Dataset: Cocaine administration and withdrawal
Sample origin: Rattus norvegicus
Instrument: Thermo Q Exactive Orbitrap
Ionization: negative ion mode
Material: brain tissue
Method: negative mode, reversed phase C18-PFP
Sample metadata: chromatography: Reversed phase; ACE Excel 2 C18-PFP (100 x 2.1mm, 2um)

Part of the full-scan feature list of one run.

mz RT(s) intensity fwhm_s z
283.3 224 5.7e3 7 -
806.2 225 1.7e4 3 1
755.3 225 1.0e4 4 -
589.0 225 7.9e3 4 -
550.4 225 5.8e3 3 1
241.1 225 1.8e4 2 1
202.1 225 5.7e3 2 -
751.5 226 1.9e4 3 -
341.2 226 1.0e4 2 -
601.0 226 8.3e3 3 -
872.4 227 2.0e4 3 1
902.2 227 1.5e4 4 1
641.6 227 1.2e4 3 -
850.8 227 6.5e3 3 1
802.2 227 1.3e4 4 1
985.2 227 1.2e4 3 1
198.1 227 7.6e3 2 -
984.5 227 7.0e3 3 -
397.2 227 6.8e3 2 -
330.2 227 5.8e3 2 -
980.3 228 2.0e4 3 1
830.7 228 7.9e3 2 -
677.2 228 7.5e3 4 1
764.4 228 6.9e3 2 -
454.3 228 6.2e3 2 1
820.1 229 1.5e4 2 -
789.5 229 9.1e3 2 -
994.2 229 8.0e3 2 -
780.0 229 7.9e3 2 1
990.9 229 6.5e3 4 -
919.3 229 5.8e3 2 -
228.1 230 9.5e3 2 -
479.3 230 9.5e3 2 1
843.5 230 9.4e3 3 1
936.6 230 8.1e3 4 -
935.7 230 7.0e3 3 -
919.9 230 5.9e3 2 -
501.2 230 5.6e3 2 -
665.7 230 3.8e4 2 1
281.2 230 2.0e4 3 -
888.3 230 1.6e4 3 -
887.7 231 1.8e4 3 -
532.3 231 1.6e4 2 1
821.6 231 1.5e4 3 1
872.8 231 9.1e3 3 -
547.4 231 6.7e3 4 -
610.4 231 6.1e3 4 1
249.2 231 6.0e3 3 -
989.2 231 1.8e4 6 -
494.2 231 1.3e4 3 1
601.4 231 7.7e3 2 1
998.6 232 2.5e4 4 1
364.2 232 1.8e4 2 1
363.1 232 1.3e4 2 -
317.2 232 1.0e4 2 -
385.3 232 8.3e3 2 -
923.2 232 8.1e3 3 1
883.6 232 6.8e3 3 -
570.3 232 1.7e4 2 1
521.3 232 6.1e3 3 -
748.8 232 5.9e3 3 -
346.1 233 2.4e4 2 1
762.4 233 1.3e4 2 1
808.4 233 7.8e3 2 -
477.4 233 3.2e4 2 1
813.2 233 1.4e4 2 -
307.1 233 9.6e3 2 1
499.3 233 9.2e3 2 1
984.9 233 7.9e3 2 -
749.3 233 6.1e3 5 -
650.6 234 1.1e4 2 -
513.3 234 8.7e3 3 1
698.0 234 1.1e4 3 -
430.4 234 9.8e3 3 1
930.9 234 6.7e3 3 -
250.7 235 1.4e4 3 1
994.6 235 1.3e4 3 -
995.3 235 1.0e4 2 1
373.3 235 9.8e3 3 -
912.2 235 6.0e3 3 -
413.3 236 9.6e3 2 -
225.2 236 7.8e3 2 -
483.3 236 7.1e3 3 -
863.7 236 3.1e4 2 -
864.4 236 1.2e4 3 -
586.3 236 1.1e4 3 -
931.5 236 1.1e4 3 1
614.9 236 7.1e3 5 -
853.3 237 7.9e3 5 -
908.0 237 6.2e3 4 -
411.3 237 6.6e3 3 -
810.7 237 5.7e3 3 -
991.7 238 2.9e4 4 1
907.7 238 2.0e4 3 -
265.1 238 1.8e4 2 1
975.6 238 1.5e4 4 1
739.1 238 8.2e3 3 -
554.2 238 6.6e3 3 -
731.0 238 2.8e4 2 1
584.7 238 1.5e4 2 -
670.4 238 6.4e3 4 -
242.2 239 1.6e4 2 1
974.6 239 9.1e3 3 -
274.2 239 2.3e4 2 1
896.1 239 1.1e4 3 -
458.4 239 5.7e3 5 -
298.2 239 9.4e3 2 1
958.7 240 1.8e4 4 -
444.3 240 1.6e4 2 1
557.4 240 1.8e4 3 1
350.3 240 8.2e3 4 -
959.3 241 9.4e3 5 -
958.5 241 7.9e3 4 -
766.3 241 3.6e4 2 -
574.4 241 8.7e3 2 -
282.2 241 7.7e3 2 -
931.0 241 6.3e3 2 -
905.5 241 5.9e3 6 -
883.5 242 3.6e4 3 1
767.0 242 1.3e4 3 -
510.2 242 1.3e4 4 -
940.7 242 1.1e4 4 -
930.4 242 9.9e3 4 -
806.8 242 8.9e3 2 -
392.3 242 8.8e3 2 -
791.4 242 8.6e3 6 1
757.6 242 1.6e4 2 -
941.4 242 1.2e4 2 -
939.7 242 8.9e3 2 -
332.1 243 3.9e4 2 1
442.2 243 1.6e4 2 1
568.1 243 1.4e4 2 -
585.8 243 6.9e3 2 -
665.2 243 5.9e3 3 -
758.3 243 5.7e3 3 -
614.4 243 7.0e3 5 -
910.3 243 6.6e3 1 1
253.1 244 1.1e4 2 -
456.2 244 6.2e3 2 -
413.2 244 5.9e3 4 -
586.8 244 5.8e3 3 -
377.2 244 1.4e4 2 1
754.6 244 7.6e3 4 -
460.7 244 6.3e3 3 -
155.2 245 1.7e4 2 -
984.2 245 1.4e4 3 -
410.2 245 1.4e4 2 1
982.6 245 6.8e3 4 1
167.0 245 6.8e3 19 -
154.2 245 6.3e3 2 -
271.2 246 1.7e4 2 -
828.5 246 1.3e4 3 1
145.1 246 1.0e4 9 1
637.0 246 7.7e3 5 -
984.8 246 6.7e3 2 -
828.8 246 2.0e4 3 1
593.0 246 1.2e4 2 -
552.4 246 1.1e4 3 1
399.3 246 6.0e3 3 -
531.3 247 2.8e4 3 1
321.2 247 7.6e3 2 1
986.6 247 6.4e3 3 -
355.2 247 3.3e4 2 -
274.2 247 2.6e4 2 1
143.1 247 2.2e4 2 1
767.4 247 8.6e3 2 -
525.0 247 6.2e3 4 -
838.3 247 5.7e3 4 -
629.2 247 5.6e3 3 -
930.1 248 1.9e4 3 1
442.3 248 1.5e4 2 -
771.1 248 1.1e4 3 1
305.2 248 1.0e4 2 1
838.8 248 9.3e3 3 -
443.4 248 7.5e3 4 -
614.9 248 6.7e3 2 -
700.6 248 2.5e4 2 1
296.6 248 2.4e4 2 1
616.3 248 1.4e4 2 1
141.1 248 1.4e4 2 -
906.3 248 1.0e4 2 1
544.4 248 6.5e3 2 1
197.1 249 8.3e3 2 -
469.4 249 7.4e3 3 -
294.1 249 6.7e3 3 -
332.2 249 5.7e3 2 -
768.4 249 1.0e4 2 1
886.6 249 8.2e3 2 1
681.6 249 8.1e3 4 1
127.0 249 5.8e3 2 -
410.2 249 3.6e4 2 1
749.2 249 6.1e3 4 1
466.3 250 1.4e4 2 1
250.4 250 5.9e3 5 -
791.3 251 1.9e4 2 1
196.2 251 1.9e4 2 -
415.3 251 1.7e4 2 1
528.5 251 1.2e4 3 -
589.3 251 1.1e4 2 1
250.8 251 9.8e3 6 -
